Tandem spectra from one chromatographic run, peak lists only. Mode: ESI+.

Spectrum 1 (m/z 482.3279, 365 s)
strong (>30%): 184.074 341.307
medium (5-30%): 74.938 81.066 86.096 95.086 95.953 98.892 98.986 99.043 109.101 125.001 134.995 144.995 147.972 152.969 155.000 157.012 181.026 181.065 184.129 189.004 220.095 228.044 239.043 248.960 265.253 277.102 313.980 339.295 342.308 477.994 479.320 479.504 480.447 480.515

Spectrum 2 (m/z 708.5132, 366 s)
strong (>30%): 184.075 251.048 327.080 383.140 439.204 495.269 551.330 607.393
medium (5-30%): 86.097 104.106 125.000 147.118 185.079 233.069 307.108 328.085 369.361 384.150 440.205 496.273 497.264 552.326 608.396 663.462 664.461 705.457
weak (<5%): 91.058 102.093 161.127 166.089 186.081 215.968 339.186 441.222 694.151 708.513

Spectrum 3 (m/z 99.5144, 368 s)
strong (>30%): 88.006 97.011
medium (5-30%): 74.939 74.959 75.004 76.937 84.000 93.005 95.062 98.010

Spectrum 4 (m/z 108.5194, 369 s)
strong (>30%): 97.011
medium (5-30%): 84.004 93.011 96.904 98.012 102.957 105.958 106.020 106.116 107.016

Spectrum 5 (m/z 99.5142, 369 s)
strong (>30%): 74.938 88.006 97.012
medium (5-30%): 80.975 90.002 92.951

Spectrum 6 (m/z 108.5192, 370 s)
strong (>30%): 97.013 106.019 107.016
medium (5-30%): 74.939 85.079 88.009 89.004 89.950 102.956

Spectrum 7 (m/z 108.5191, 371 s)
strong (>30%): 97.011 106.016
medium (5-30%): 74.999 88.002 98.010 102.010 102.126 102.957 103.091 106.100
weak (<5%): 75.090 105.954

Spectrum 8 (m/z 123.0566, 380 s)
strong (>30%): 80.051 123.057
medium (5-30%): 78.035 96.046
weak (<5%): 81.052 99.952 106.031 109.066 110.963

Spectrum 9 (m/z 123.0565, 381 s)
strong (>30%): 80.051 123.057
medium (5-30%): 78.035 96.046

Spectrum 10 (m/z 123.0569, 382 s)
strong (>30%): 80.051 123.057
medium (5-30%): 78.035 81.056 96.045 106.029
weak (<5%): 107.063

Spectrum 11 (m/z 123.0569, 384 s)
strong (>30%): 80.051 123.056
medium (5-30%): 78.035 96.045
weak (<5%): 81.053

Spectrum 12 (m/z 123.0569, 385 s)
strong (>30%): 80.051 123.057
medium (5-30%): 78.035 96.046
weak (<5%): 81.056 90.950 109.013

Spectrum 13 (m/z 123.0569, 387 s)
strong (>30%): 80.051 123.057
medium (5-30%): 78.036 96.046
weak (<5%): 97.050 99.950 106.033

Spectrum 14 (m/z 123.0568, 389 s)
strong (>30%): 80.051 123.057
medium (5-30%): 78.036 96.046
weak (<5%): 106.030

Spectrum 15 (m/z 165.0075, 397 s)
strong (>30%): 84.961
medium (5-30%): 78.042 82.036 83.062 90.947 91.957 94.068 100.022 102.973 116.965 120.974 124.085 125.965 136.955 138.993 140.956 154.965
weak (<5%): 115.125

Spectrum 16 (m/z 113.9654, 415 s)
strong (>30%): 90.950 108.960
medium (5-30%): 100.945 113.965
weak (<5%): 91.950

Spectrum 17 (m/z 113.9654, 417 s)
strong (>30%): 90.950
medium (5-30%): 100.945 108.960 113.966
weak (<5%): 92.951

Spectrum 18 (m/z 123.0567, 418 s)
strong (>30%): 80.051 123.057
medium (5-30%): 78.035 96.045 106.030
weak (<5%): 90.949

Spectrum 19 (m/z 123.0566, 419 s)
strong (>30%): 80.051 123.057
medium (5-30%): 78.035 96.046 106.030
weak (<5%): 81.053 90.949 117.959

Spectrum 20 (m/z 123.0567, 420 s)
strong (>30%): 80.051 123.057
medium (5-30%): 78.035 90.951 96.046
weak (<5%): 99.949

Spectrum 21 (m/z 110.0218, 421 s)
strong (>30%): 87.006 96.011
medium (5-30%): 78.001 84.004 86.008 90.950 97.013 99.949 105.015 106.015
weak (<5%): 81.938 88.955 95.014 98.009 106.964

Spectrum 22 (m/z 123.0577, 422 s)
strong (>30%): 80.052 123.057
medium (5-30%): 78.036 96.047
weak (<5%): 99.950 106.032

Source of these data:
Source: Mus musculus
Acquired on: maXis
Health: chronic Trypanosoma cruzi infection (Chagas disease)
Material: heart tissue
Project: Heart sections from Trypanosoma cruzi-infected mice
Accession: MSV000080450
